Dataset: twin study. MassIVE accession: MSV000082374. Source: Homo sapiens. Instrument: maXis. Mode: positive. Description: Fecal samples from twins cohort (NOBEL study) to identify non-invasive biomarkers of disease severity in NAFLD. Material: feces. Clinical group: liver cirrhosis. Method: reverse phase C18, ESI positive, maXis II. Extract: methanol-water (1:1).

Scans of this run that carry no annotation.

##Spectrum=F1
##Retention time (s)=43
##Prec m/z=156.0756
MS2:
156.075 / 100
93.036 / 10
137.067 / 8
97.993 / 7
141.052 / 7
112.086 / 6
124.050 / 6
138.049 / 5
142.946 / 5
129.993 / 4
114.960 / 4
131.975 / 4

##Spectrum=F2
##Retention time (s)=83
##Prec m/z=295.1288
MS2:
166.086 / 100
120.079 / 55
295.131 / 53
278.100 / 13
84.042 / 10
167.087 / 10
232.096 / 10
185.100 / 7
249.123 / 6
181.055 / 6
149.056 / 5
166.120 / 5
191.119 / 5
121.092 / 5
279.106 / 5
257.253 / 5
279.233 / 4
166.170 / 4
235.949 / 4
247.097 / 4
177.166 / 3
277.069 / 3
293.144 / 3
253.093 / 3
266.048 / 3
84.959 / 3
131.042 / 3
207.086 / 3
211.096 / 3
231.058 / 3
250.073 / 3
255.149 / 3

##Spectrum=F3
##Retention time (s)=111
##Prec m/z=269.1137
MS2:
205.095 / 100
223.109 / 47
161.106 / 25
178.085 / 17
162.100 / 16
206.101 / 16
197.126 / 16
170.044 / 14
179.116 / 13
236.995 / 13
207.072 / 13
159.064 / 12
160.041 / 11
206.991 / 11
152.951 / 11
225.121 / 11
231.032 / 11
231.996 / 11
140.944 / 10
236.155 / 9
220.060 / 9
249.107 / 9
80.053 / 8
153.093 / 8
198.144 / 8
220.092 / 8
267.182 / 7
179.095 / 6

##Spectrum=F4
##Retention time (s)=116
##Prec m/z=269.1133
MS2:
205.098 / 100
223.111 / 64
206.098 / 34
161.103 / 32
197.122 / 26
178.097 / 21
229.212 / 21
134.096 / 17
162.112 / 16
201.005 / 15
197.155 / 12
112.987 / 11
162.099 / 11
205.058 / 10
203.143 / 10
225.109 / 10
235.272 / 10
178.058 / 8
198.954 / 8
211.095 / 8
179.111 / 8
209.092 / 8
261.983 / 6

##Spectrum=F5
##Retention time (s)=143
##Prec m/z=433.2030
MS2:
433.202 / 100
246.160 / 18
118.064 / 17
431.217 / 15
183.119 / 15
160.074 / 14
201.137 / 13
228.119 / 13
305.109 / 13
353.008 / 13
373.034 / 13
417.205 / 13
264.075 / 13
180.103 / 13
133.103 / 12
206.089 / 12
258.144 / 12
93.071 / 12
155.084 / 12
110.070 / 11
299.112 / 11
186.963 / 11
127.035 / 11
135.114 / 11
126.090 / 10
129.072 / 10
130.054 / 10
172.080 / 10
234.143 / 10
260.060 / 10
415.175 / 10
422.102 / 10
81.034 / 10
159.016 / 10
180.045 / 10
209.156 / 10

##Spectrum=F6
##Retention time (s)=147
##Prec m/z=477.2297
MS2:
477.232 / 100
251.120 / 34
291.071 / 25
187.121 / 20
307.116 / 18
238.115 / 17
459.287 / 17
156.967 / 16
240.126 / 16
265.050 / 16
272.134 / 16
237.065 / 16
242.074 / 15
248.078 / 15
122.068 / 15
166.059 / 15
171.149 / 15
215.104 / 15
241.083 / 15
248.015 / 15
303.091 / 15
392.973 / 15
459.205 / 15
475.212 / 15
275.113 / 14
84.079 / 14
86.094 / 14
192.106 / 14
298.084 / 14
306.198 / 14
336.082 / 14
352.085 / 14
448.675 / 14
124.040 / 13
156.080 / 13
350.182 / 13

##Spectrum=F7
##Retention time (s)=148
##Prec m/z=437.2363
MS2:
437.234 / 100
260.121 / 14
146.061 / 13
132.083 / 12
219.096 / 12
327.156 / 12
424.693 / 12
81.070 / 11
382.084 / 11
261.080 / 11
182.095 / 10
221.131 / 9
317.360 / 9
158.083 / 9
295.157 / 9
369.244 / 9
414.224 / 9
165.109 / 9
318.120 / 9
136.083 / 9
210.110 / 9
164.076 / 8
182.080 / 8
273.094 / 8
292.067 / 8
300.103 / 8
330.085 / 8
377.164 / 8
84.082 / 8
107.088 / 8
122.095 / 8
147.088 / 8
182.051 / 8
197.108 / 8
211.148 / 8
85.045 / 8

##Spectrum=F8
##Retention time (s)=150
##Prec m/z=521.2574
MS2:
521.257 / 100
378.142 / 15
501.286 / 9
193.105 / 7
129.108 / 7
261.129 / 7
373.122 / 7
159.086 / 7
144.081 / 7
133.022 / 6
166.103 / 6
265.103 / 6
491.243 / 6
397.089 / 6
185.171 / 5
232.107 / 5
216.057 / 5
285.124 / 5
517.274 / 5
355.088 / 5
461.237 / 5
511.802 / 5
215.140 / 5
303.165 / 5
124.126 / 5
126.093 / 5
129.092 / 5
203.079 / 5
211.140 / 5
315.119 / 5
414.656 / 5
423.716 / 5
194.065 / 5
240.144 / 5
250.102 / 5
277.095 / 5

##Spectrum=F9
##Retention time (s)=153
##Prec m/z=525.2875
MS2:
525.290 / 100
84.081 / 15
136.075 / 7
182.092 / 6
180.117 / 5
195.979 / 5
523.280 / 5
76.028 / 4
86.097 / 4
141.046 / 4
191.077 / 4
149.050 / 4
223.145 / 4
228.046 / 4
286.139 / 4
309.164 / 4
364.137 / 4
507.307 / 4
99.041 / 4
120.046 / 4
171.121 / 4
316.999 / 4
317.214 / 4
488.177 / 4
503.206 / 4
130.085 / 4
147.080 / 4
256.086 / 4
271.132 / 4
337.006 / 4
391.169 / 4
202.074 / 4
290.118 / 4
295.166 / 4
310.019 / 4
129.106 / 3

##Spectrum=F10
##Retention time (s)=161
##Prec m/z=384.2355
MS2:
133.085 / 100
89.059 / 97
177.112 / 70
155.099 / 47
199.125 / 34
102.067 / 32
124.082 / 27
221.138 / 20
111.072 / 17
80.054 / 14
381.700 / 13
381.195 / 13
371.111 / 13
188.102 / 11
164.103 / 11
243.148 / 11
382.189 / 10
373.216 / 9
146.095 / 8
178.115 / 7
327.197 / 7
175.097 / 7
232.131 / 6
382.221 / 6
210.118 / 6
166.090 / 5
87.045 / 5
254.141 / 5
134.087 / 5
159.088 / 5
90.063 / 5
305.191 / 4
371.229 / 4
167.092 / 4
120.079 / 4
266.167 / 4

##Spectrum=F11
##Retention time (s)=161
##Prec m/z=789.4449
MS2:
789.445 / 100
785.416 / 3
133.087 / 3
786.417 / 2
786.491 / 1
87.044 / 1
633.777 / 1
177.112 / 1
542.281 / 1
786.365 / 1
165.061 / 1
382.170 / 1
611.331 / 1
187.127 / 1
578.324 / 1
723.349 / 1
123.079 / 1
503.131 / 1
580.171 / 1
86.098 / 1
236.132 / 1
411.679 / 1
516.173 / 1
669.186 / 1
340.169 / 1
786.021 / 1
787.752 / 1
130.085 / 1
243.097 / 1
293.120 / 1
364.137 / 1
226.986 / 1
355.120 / 1
355.251 / 1
385.204 / 1
407.238 / 1

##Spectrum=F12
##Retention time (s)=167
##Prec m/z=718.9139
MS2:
133.087 / 100
89.059 / 83
87.042 / 42
177.109 / 41
331.174 / 34
525.294 / 34
305.159 / 27
261.127 / 26
710.401 / 26
349.186 / 25
251.079 / 24
463.248 / 24
481.265 / 21
182.052 / 21
99.043 / 20
143.065 / 18
207.062 / 17
111.040 / 17
243.118 / 17
175.098 / 16
507.293 / 16
221.139 / 16
710.912 / 16
155.068 / 15
199.098 / 15
437.228 / 14
134.087 / 14
591.317 / 13
124.074 / 13
396.186 / 13
327.145 / 12
660.257 / 12
697.341 / 12
699.378 / 12
223.154 / 12
393.213 / 12

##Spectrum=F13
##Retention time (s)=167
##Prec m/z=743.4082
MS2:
743.406 / 100
89.060 / 46
133.087 / 42
740.405 / 24
525.284 / 14
177.114 / 13
569.316 / 11
740.904 / 11
481.260 / 10
99.043 / 9
741.402 / 9
437.239 / 9
718.380 / 9
269.132 / 9
331.173 / 9
305.157 / 8
393.195 / 8
242.153 / 8
151.095 / 7
196.096 / 7
239.158 / 7
353.193 / 7
233.140 / 6
87.045 / 6
547.326 / 6
363.174 / 5
163.026 / 5
463.253 / 5
110.061 / 5
327.196 / 5
369.215 / 5
661.986 / 5
394.206 / 5
436.499 / 5
364.158 / 5
659.272 / 4

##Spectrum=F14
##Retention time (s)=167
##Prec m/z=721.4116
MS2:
89.058 / 100
133.087 / 61
473.215 / 50
718.375 / 39
472.207 / 27
718.891 / 26
481.262 / 24
95.051 / 21
347.155 / 19
719.364 / 19
131.074 / 18
439.193 / 18
371.228 / 17
375.204 / 17
251.078 / 17
277.099 / 17
287.154 / 17
327.196 / 17
393.209 / 16
259.154 / 16
269.127 / 16
423.161 / 16
338.106 / 15
111.047 / 15
137.057 / 15
299.143 / 14
320.193 / 14
393.184 / 14
237.111 / 13
235.083 / 13
639.308 / 13
125.060 / 13
409.139 / 13
437.237 / 13
525.296 / 13
699.310 / 13

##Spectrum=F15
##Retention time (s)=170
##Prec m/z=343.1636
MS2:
343.164 / 100
112.082 / 10
160.133 / 9
197.104 / 9
202.083 / 9
168.083 / 9
208.063 / 9
198.125 / 8
325.218 / 7
105.071 / 7
110.069 / 7
309.202 / 7
325.150 / 7
341.212 / 7
123.050 / 6
126.058 / 6
180.093 / 6
204.069 / 6
222.012 / 6
226.089 / 6
237.194 / 6
203.142 / 6
227.135 / 6
242.072 / 6
268.121 / 6
121.029 / 6
215.079 / 6
260.115 / 6
323.162 / 6
327.164 / 6
279.211 / 6
300.020 / 6
312.117 / 6
314.064 / 6
111.078 / 5
134.097 / 5

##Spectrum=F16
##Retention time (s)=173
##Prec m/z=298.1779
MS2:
126.092 / 100
83.084 / 86
212.128 / 49
285.154 / 29
211.120 / 26
225.139 / 23
166.090 / 20
213.138 / 18
198.114 / 15
127.091 / 14
178.080 / 11
124.081 / 11
270.126 / 11
238.082 / 9
268.164 / 9
195.091 / 9
197.106 / 9
180.103 / 9
265.183 / 8
290.191 / 8
97.096 / 7
260.193 / 7
88.022 / 7
98.101 / 7
288.165 / 7
182.083 / 7
275.173 / 7
79.047 / 7
84.086 / 7
169.087 / 7
224.128 / 7
146.098 / 6
209.107 / 6
210.119 / 6
269.131 / 6
272.150 / 6

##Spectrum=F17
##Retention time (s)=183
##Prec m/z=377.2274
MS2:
377.233 / 100
338.169 / 15
292.078 / 12
277.970 / 12
232.091 / 12
192.141 / 10
321.153 / 10
365.158 / 10
206.164 / 10
141.072 / 9
180.115 / 9
185.072 / 9
312.119 / 9
108.074 / 9
131.039 / 9
287.143 / 9
227.035 / 9
359.270 / 9
222.151 / 8
240.059 / 8
374.136 / 8
256.052 / 8
251.081 / 7
375.143 / 7
90.949 / 7
139.030 / 7
149.097 / 7
187.147 / 7
299.209 / 6
332.165 / 6
375.296 / 6
261.185 / 6
335.955 / 6
122.051 / 6
335.778 / 6
341.124 / 5

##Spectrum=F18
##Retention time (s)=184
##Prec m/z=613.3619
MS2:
180.103 / 100
305.183 / 56
138.093 / 10
306.188 / 10
126.092 / 10
468.256 / 9
181.107 / 8
486.275 / 8
122.094 / 7
573.247 / 7
91.053 / 6
311.178 / 6
191.118 / 5
260.074 / 5
285.163 / 5
448.241 / 5
212.073 / 5
121.088 / 5
292.162 / 5
460.138 / 5
158.113 / 4
340.164 / 4
434.113 / 4
156.075 / 4
162.093 / 4
320.156 / 4
326.148 / 4
561.334 / 4
572.293 / 4
220.093 / 4
295.140 / 4
213.112 / 4
222.097 / 4
407.142 / 4
130.074 / 4
168.103 / 4

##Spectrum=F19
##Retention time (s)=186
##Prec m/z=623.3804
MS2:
623.381 / 100
373.210 / 90
374.216 / 24
498.295 / 22
285.163 / 20
194.118 / 13
372.207 / 13
499.297 / 13
211.120 / 12
225.141 / 10
345.182 / 9
621.354 / 9
313.194 / 8
226.145 / 8
212.132 / 8
166.084 / 8
180.100 / 7
126.090 / 7
371.195 / 6
206.114 / 5
270.139 / 5
375.214 / 5
208.134 / 4
152.071 / 4
303.168 / 4
183.096 / 4
300.187 / 4
178.081 / 4
121.088 / 4
273.158 / 4
271.139 / 4
286.164 / 3
331.199 / 3
134.060 / 3
195.119 / 3
373.273 / 3

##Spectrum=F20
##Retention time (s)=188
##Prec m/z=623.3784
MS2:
623.380 / 100
373.214 / 45
498.293 / 15
194.116 / 7
285.158 / 6
372.204 / 6
313.186 / 5
303.182 / 5
499.297 / 5
621.323 / 5
332.210 / 4
374.211 / 4
178.083 / 4
166.086 / 4
213.140 / 3
108.078 / 3
124.074 / 3
314.194 / 3
211.121 / 3
180.104 / 3
126.091 / 3
227.990 / 3
427.186 / 3
227.153 / 3
297.242 / 3
246.923 / 3
208.133 / 2
300.184 / 2
366.201 / 2
546.829 / 2
452.263 / 2
121.080 / 2
345.139 / 2
346.190 / 2
272.153 / 2
183.097 / 2

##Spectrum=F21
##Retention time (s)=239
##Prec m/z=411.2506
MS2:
411.253 / 100
235.155 / 13
395.971 / 11
211.113 / 10
151.049 / 9
209.092 / 9
125.058 / 8
221.131 / 8
159.057 / 7
238.891 / 7
159.116 / 7
245.117 / 7
296.108 / 7
391.324 / 7
233.153 / 6
243.106 / 6
321.188 / 6
331.095 / 6
334.120 / 6
163.105 / 6
356.107 / 6
255.170 / 5
271.228 / 5

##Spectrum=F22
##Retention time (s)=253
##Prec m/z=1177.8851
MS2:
357.280 / 100
785.592 / 36
358.284 / 25
786.595 / 17
375.290 / 9
339.268 / 8
215.179 / 4
787.598 / 4
359.285 / 3
195.137 / 3
321.258 / 3

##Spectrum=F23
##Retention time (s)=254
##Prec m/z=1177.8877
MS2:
357.280 / 100
785.594 / 45
358.283 / 24
786.596 / 20
375.289 / 10
339.267 / 7
787.600 / 6
215.180 / 5
359.286 / 4
767.579 / 3

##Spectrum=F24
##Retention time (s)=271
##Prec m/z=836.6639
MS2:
836.656 / 100
582.857 / 75
189.069 / 28
724.726 / 21
329.041 / 20
583.854 / 19
285.059 / 14
174.043 / 13
664.893 / 12
399.120 / 12
540.864 / 12
451.655 / 11
582.757 / 11
415.244 / 10
816.369 / 10
483.190 / 10
725.723 / 10
79.054 / 9
357.015 / 9
339.054 / 9
372.180 / 9
427.963 / 9
443.213 / 9
706.066 / 9
188.062 / 9
265.028 / 9
284.037 / 9
343.970 / 9
704.460 / 9
291.129 / 8
428.968 / 8
661.463 / 8
200.066 / 8
383.962 / 8
462.109 / 8
704.791 / 8

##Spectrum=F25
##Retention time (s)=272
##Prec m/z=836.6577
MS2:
836.662 / 100
582.848 / 53
329.040 / 20
273.057 / 13
229.062 / 12
201.064 / 11
509.849 / 11
256.049 / 8
449.255 / 8
681.764 / 7
586.212 / 7
172.102 / 6
203.071 / 6
378.228 / 6
245.036 / 5
284.053 / 5
583.855 / 5
709.681 / 5
807.477 / 5
301.048 / 5
200.065 / 4
342.174 / 4
724.740 / 4
177.069 / 4
187.026 / 4
748.901 / 4
163.057 / 4
285.054 / 4
225.110 / 4
511.449 / 4
589.359 / 4
189.057 / 4
251.094 / 4
565.176 / 4
580.385 / 4
583.272 / 4

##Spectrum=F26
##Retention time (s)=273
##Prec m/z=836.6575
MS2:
836.661 / 100
582.850 / 42
329.047 / 23
200.062 / 15
189.067 / 8
642.651 / 7
509.871 / 7
217.069 / 6
189.093 / 6
398.945 / 5
450.182 / 5
694.065 / 5
160.030 / 5
193.067 / 5
257.058 / 5
330.043 / 5
584.851 / 5
247.032 / 5
308.186 / 5
427.951 / 5
163.053 / 5
273.057 / 5
582.805 / 5
742.123 / 5
229.067 / 4
229.097 / 4
351.182 / 4
231.041 / 4
613.337 / 4
726.008 / 4
339.148 / 4
627.897 / 4
250.058 / 4
274.055 / 4
288.045 / 4
657.249 / 4

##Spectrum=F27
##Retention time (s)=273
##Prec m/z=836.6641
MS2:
836.666 / 100
582.856 / 63
329.045 / 12
583.864 / 9
201.061 / 7
189.067 / 6
115.053 / 5
325.061 / 5
717.221 / 5
368.245 / 5
655.187 / 5
328.997 / 5
373.255 / 5
449.314 / 5
618.565 / 5
426.933 / 4
287.031 / 4
411.955 / 4
802.451 / 4
201.126 / 4
578.819 / 4
205.068 / 4
256.050 / 4
537.870 / 4
681.758 / 4
161.088 / 4
219.067 / 4
584.228 / 4
142.941 / 4
235.033 / 4
224.133 / 4
228.053 / 4
280.109 / 4
299.284 / 4
290.046 / 3
584.846 / 3

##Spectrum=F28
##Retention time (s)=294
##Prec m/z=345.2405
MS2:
345.240 / 100
173.092 / 11
327.215 / 8
156.073 / 8
97.100 / 7
195.030 / 7
293.082 / 7
220.117 / 6
259.147 / 6
299.141 / 6
309.166 / 6
157.085 / 5
164.084 / 4
163.071 / 4

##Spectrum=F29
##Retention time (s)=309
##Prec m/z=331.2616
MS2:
331.258 / 100
203.049 / 15
109.065 / 14
193.948 / 11
291.157 / 11
258.085 / 10
311.316 / 10
170.971 / 10
191.105 / 9
313.275 / 9
123.110 / 9
313.081 / 8
162.135 / 7
181.050 / 7
276.281 / 7
284.010 / 7
313.298 / 7
312.307 / 6

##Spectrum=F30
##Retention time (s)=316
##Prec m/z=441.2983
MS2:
441.301 / 100
415.259 / 17
93.073 / 15
121.090 / 11
149.128 / 10
223.144 / 10
313.771 / 10
95.091 / 8
164.151 / 8
219.011 / 8
361.302 / 8
382.064 / 8
165.092 / 7
177.165 / 7
193.116 / 7
278.282 / 7
425.309 / 7
192.177 / 7
137.020 / 6
246.226 / 6
124.120 / 5
439.218 / 5
360.290 / 5
396.290 / 5
424.368 / 5
241.028 / 4
135.118 / 4

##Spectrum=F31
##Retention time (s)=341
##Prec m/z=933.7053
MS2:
355.216 / 100
373.226 / 54
635.458 / 47
636.459 / 27
356.219 / 23
337.207 / 15
343.220 / 15
374.231 / 12
357.218 / 3
338.210 / 3
637.463 / 3

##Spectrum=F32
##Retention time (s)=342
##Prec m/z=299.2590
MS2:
299.259 / 100
141.127 / 92
253.253 / 81
263.237 / 37
245.226 / 33
281.248 / 27
97.100 / 25
111.117 / 24
83.085 / 22
95.085 / 22
254.256 / 20
81.069 / 18
123.117 / 17
109.101 / 14
235.240 / 14
167.142 / 12
179.144 / 12
125.132 / 10
107.085 / 10
142.129 / 9
137.132 / 9
133.103 / 8
175.149 / 8
165.127 / 8
165.163 / 8
193.158 / 8
163.147 / 7
246.232 / 7
169.157 / 7
207.175 / 6
161.131 / 6
179.181 / 6
264.244 / 6
181.158 / 6
121.102 / 5
119.086 / 5

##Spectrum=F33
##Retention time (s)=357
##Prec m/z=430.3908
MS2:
430.391 / 100
311.296 / 86
312.299 / 14

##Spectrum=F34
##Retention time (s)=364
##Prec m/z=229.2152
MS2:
229.217 / 100
89.060 / 14
85.099 / 9
83.051 / 9
97.065 / 8
163.133 / 8
98.067 / 7
111.078 / 7
137.137 / 6
153.133 / 6
211.914 / 6
83.083 / 5
86.099 / 5
159.140 / 5
173.154 / 5
187.121 / 5
95.082 / 5
191.094 / 5

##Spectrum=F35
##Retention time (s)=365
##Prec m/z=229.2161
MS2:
229.218 / 100
223.870 / 15
89.041 / 12
217.073 / 11
129.093 / 10
129.942 / 10
85.099 / 9
210.194 / 9
177.152 / 8
103.072 / 8
205.034 / 8
187.983 / 8
83.046 / 7
191.162 / 7
209.185 / 7
211.168 / 6

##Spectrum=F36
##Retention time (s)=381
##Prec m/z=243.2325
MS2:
243.229 / 100
125.098 / 20
187.171 / 18
223.205 / 11
103.075 / 10
81.068 / 10
149.132 / 9
109.096 / 9
154.134 / 9
160.091 / 9
223.186 / 9
224.205 / 8
179.987 / 8
230.049 / 8
97.101 / 8
216.113 / 8
173.163 / 7
209.186 / 7
219.987 / 7
199.172 / 6

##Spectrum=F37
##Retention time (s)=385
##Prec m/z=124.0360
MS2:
124.037 / 100
77.999 / 47
107.052 / 33

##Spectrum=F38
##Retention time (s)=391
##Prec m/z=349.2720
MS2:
349.267 / 100
121.028 / 12
320.717 / 9
257.124 / 9
284.152 / 9
141.014 / 7
264.237 / 7
347.259 / 6

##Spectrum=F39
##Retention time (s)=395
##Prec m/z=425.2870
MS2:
425.284 / 100
120.080 / 13
241.204 / 13
237.131 / 12
166.086 / 10
86.096 / 9
423.347 / 7
155.009 / 7
381.245 / 7
103.044 / 6
144.101 / 6
277.137 / 6
278.156 / 5
220.133 / 5
335.229 / 5
82.945 / 4
344.251 / 4

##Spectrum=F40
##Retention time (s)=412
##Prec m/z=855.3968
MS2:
855.396 / 100
483.221 / 10
307.111 / 10
440.304 / 8
497.238 / 8
427.365 / 8
484.227 / 7
344.932 / 7
176.149 / 6
125.066 / 6
477.086 / 6
238.091 / 6
486.369 / 6
149.042 / 6
466.285 / 5
267.121 / 5
167.022 / 5
209.113 / 5
357.271 / 5
470.348 / 5
175.909 / 4
222.093 / 4
284.862 / 4
681.299 / 4
823.422 / 4
219.078 / 4
413.172 / 4
414.174 / 4
189.164 / 4
309.131 / 4
349.237 / 4
441.323 / 4
564.453 / 4
767.322 / 4
822.576 / 4
235.084 / 4
